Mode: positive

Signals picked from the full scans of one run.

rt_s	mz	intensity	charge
824	245.893	1.5e1	-
824	243.886	3.4e1	-
824	101.070	2.9e1	-
824	145.954	2.5e1	-
826	115.968	2.9e1	-
827	790.585	2.1e1	-
827	417.241	6.8e1	-
827	271.598	1.3e1	-
828	448.253	3.4e1	-
828	545.389	2.5e1	-
828	491.265	2.3e1	-
829	263.240	3.1e1	-
829	484.280	1.7e1	-
829	563.395	1.7e1	-
830	280.268	2.3e1	-
830	438.385	1.7e1	-
831	702.538	2.3e1	-
832	141.986	3.0e1	-
832	429.320	3.0e1	-
832	110.017	2.9e1	-
832	468.393	2.5e1	-
832	746.577	1.8e1	-
833	457.238	2.0e1	-
833	111.521	6.1e1	-
833	142.990	1.7e1	-
834	182.963	3.5e1	-
834	154.963	1.4e1	-
835	110.019	2.6e1	-
835	491.175	2.1e1	-
836	186.980	4.1e1	-
837	184.989	6.6e1	-
837	143.964	6.5e1	-
837	223.989	2.5e1	-
837	337.278	4.7e1	-
838	143.961	6.4e1	-
838	113.016	3.7e1	-
838	113.967	2.6e1	-
838	284.915	2.2e1	-
838	101.073	1.4e1	-
839	140.996	4.5e1	-
839	491.164	1.9e1	-
840	115.966	3.5e1	-
841	834.604	1.6e1	-
842	313.909	1.3e1	-
843	482.413	1.7e1	-
843	165.993	1.7e1	-
843	145.954	2.7e1	-
843	241.884	2.0e1	-
843	452.403	1.4e1	-
844	463.133	5.2e1	1
844	223.062	4.9e1	-
844	101.508	1.9e1	-
844	158.965	1.8e1	-
845	371.108	6.6e1	-
845	447.124	5.2e1	1
845	337.279	4.3e1	-
845	263.242	3.6e1	-
845	495.170	2.6e1	-
845	223.990	2.1e1	-
845	297.085	6.7e1	-
845	509.197	2.4e1	-
845	142.987	1.8e1	-
845	167.054	1.6e1	-
846	138.977	1.9e1	-
847	186.982	3.6e1	-
847	165.989	2.1e1	-
847	142.993	1.8e1	-
848	397.384	2.2e1	-
848	241.888	1.8e1	-
848	566.557	1.7e1	-
849	109.100	1.9e1	-
849	491.175	1.6e1	-
849	117.959	1.5e1	-
850	333.153	4.9e1	-
850	338.156	3.5e1	-
850	312.259	1.9e1	-
851	245.888	2.9e1	-
851	113.016	3.7e1	-
851	123.119	1.5e1	-
852	223.986	2.6e1	-
852	117.963	1.5e1	-
852	101.010	1.5e1	-
852	433.244	1.4e1	-
852	145.957	2.9e1	-
852	291.610	1.5e1	-
853	541.185	4.2e1	1
853	713.493	1.8e1	-
853	182.964	3.3e1	-
853	693.469	1.8e1	-
853	498.323	1.5e1	-
854	497.311	6.3e1	-
854	734.451	5.5e1	-
854	384.697	2.3e1	-
854	625.333	2.3e1	-
854	271.093	6.1e1	-
854	728.497	4.2e1	1
854	813.394	2.0e1	-
854	626.341	1.7e1	-
855	385.190	3.2e1	-
855	110.018	2.1e1	-
